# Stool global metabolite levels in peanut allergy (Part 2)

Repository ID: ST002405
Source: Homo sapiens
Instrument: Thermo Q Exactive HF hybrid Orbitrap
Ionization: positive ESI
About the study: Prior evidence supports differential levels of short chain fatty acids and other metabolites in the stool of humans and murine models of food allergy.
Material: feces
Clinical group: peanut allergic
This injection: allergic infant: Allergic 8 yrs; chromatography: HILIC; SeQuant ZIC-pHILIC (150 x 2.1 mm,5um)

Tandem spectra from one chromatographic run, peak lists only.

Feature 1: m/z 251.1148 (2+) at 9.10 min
mz,intensity
87.045,100
106.066,3
120.081,5
251.114,21
285.160,2
315.133,3
329.150,10
371.197,5
415.186,94

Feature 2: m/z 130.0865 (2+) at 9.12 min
mz,intensity
56.050,4
70.066,3
84.082,100
130.087,46

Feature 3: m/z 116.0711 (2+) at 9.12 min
mz,intensity
70.066,100
116.071,29

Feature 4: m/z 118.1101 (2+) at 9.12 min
mz,intensity
55.055,15
72.082,100

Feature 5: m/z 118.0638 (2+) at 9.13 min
mz,intensity
55.055,16
72.082,100

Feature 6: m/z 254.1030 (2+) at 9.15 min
mz,intensity
87.045,25
91.055,1
118.087,2
150.056,5
152.035,1
153.042,3
168.066,26
218.118,3
236.128,11
254.102,100

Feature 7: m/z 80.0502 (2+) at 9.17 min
mz,intensity
53.039,2
80.050,100

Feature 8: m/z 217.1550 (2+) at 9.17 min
mz,intensity
70.066,8
71.050,8
84.081,100
129.102,86
130.086,28
147.113,37
154.123,14
199.144,14
200.129,8
217.155,90

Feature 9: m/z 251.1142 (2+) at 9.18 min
mz,intensity
87.045,100
106.066,4
120.081,2
151.086,2
251.113,25
300.368,3
329.150,10
371.195,4
415.186,92

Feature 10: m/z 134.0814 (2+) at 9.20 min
mz,intensity
57.058,4
58.066,8
70.066,5
72.082,15
74.061,24
88.076,100
98.061,24
116.071,78
134.081,79

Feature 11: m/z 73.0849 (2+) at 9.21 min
mz,intensity
54.043,3
55.055,9
56.058,100
57.054,3
57.058,6
58.062,19
73.085,78
75.224,2
77.945,2

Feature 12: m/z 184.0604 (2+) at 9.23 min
mz,intensity
96.045,3
108.045,12
112.040,2
122.060,6
124.040,6
126.055,2
138.055,2
156.088,2
166.049,5
184.060,100

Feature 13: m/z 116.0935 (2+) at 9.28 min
mz,intensity
70.066,100

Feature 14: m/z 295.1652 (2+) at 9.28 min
mz,intensity
55.055,12
59.050,3
83.050,2
101.060,10
108.069,2
125.071,2
149.108,5
177.102,8
195.113,9
295.165,100

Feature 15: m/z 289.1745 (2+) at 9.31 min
mz,intensity
55.055,10
56.050,2
59.050,2
83.050,1
98.098,1
100.076,2
101.060,5
189.124,1
289.176,100

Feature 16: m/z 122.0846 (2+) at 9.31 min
mz,intensity
75.076,100
122.085,31

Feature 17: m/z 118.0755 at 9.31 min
mz,intensity
55.055,14
70.066,6
72.082,100
118.076,3

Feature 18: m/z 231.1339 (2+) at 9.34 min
mz,intensity
70.066,47
116.071,100

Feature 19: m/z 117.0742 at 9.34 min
mz,intensity
70.066,27
71.069,100
117.074,37

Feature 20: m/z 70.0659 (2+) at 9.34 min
mz,intensity
68.050,2
70.066,100

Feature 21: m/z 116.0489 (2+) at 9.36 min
mz,intensity
70.066,100

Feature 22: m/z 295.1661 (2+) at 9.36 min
mz,intensity
55.055,13
59.050,3
83.050,2
101.060,10
108.068,2
125.071,2
149.107,6
177.102,8
195.113,10
295.165,100

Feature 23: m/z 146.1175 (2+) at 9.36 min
mz,intensity
55.055,24
59.050,6
83.050,7
84.081,14
101.060,33
128.107,12
146.118,100

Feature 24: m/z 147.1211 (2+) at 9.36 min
mz,intensity
55.055,9
56.058,13
59.050,3
84.053,5
84.082,5
85.085,9
101.060,12
102.064,25
129.111,12
147.121,100

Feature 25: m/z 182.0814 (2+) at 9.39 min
mz,intensity
91.055,50
95.050,20
107.050,4
109.076,3
119.049,21
123.044,27
136.076,100
147.044,15
165.055,70
182.080,16

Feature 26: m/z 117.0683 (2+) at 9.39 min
mz,intensity
70.066,28
71.069,100

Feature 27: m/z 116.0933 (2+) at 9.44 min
mz,intensity
70.066,100

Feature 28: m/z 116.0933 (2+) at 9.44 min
mz,intensity
70.066,100

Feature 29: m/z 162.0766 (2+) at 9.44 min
mz,intensity
58.066,4
69.034,2
70.066,59
87.045,8
88.076,5
116.071,100
126.092,13
144.102,3
162.077,11

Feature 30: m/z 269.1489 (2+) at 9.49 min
mz,intensity
55.055,8
59.050,2
69.046,14
83.050,2
101.060,2
169.097,7
269.150,100
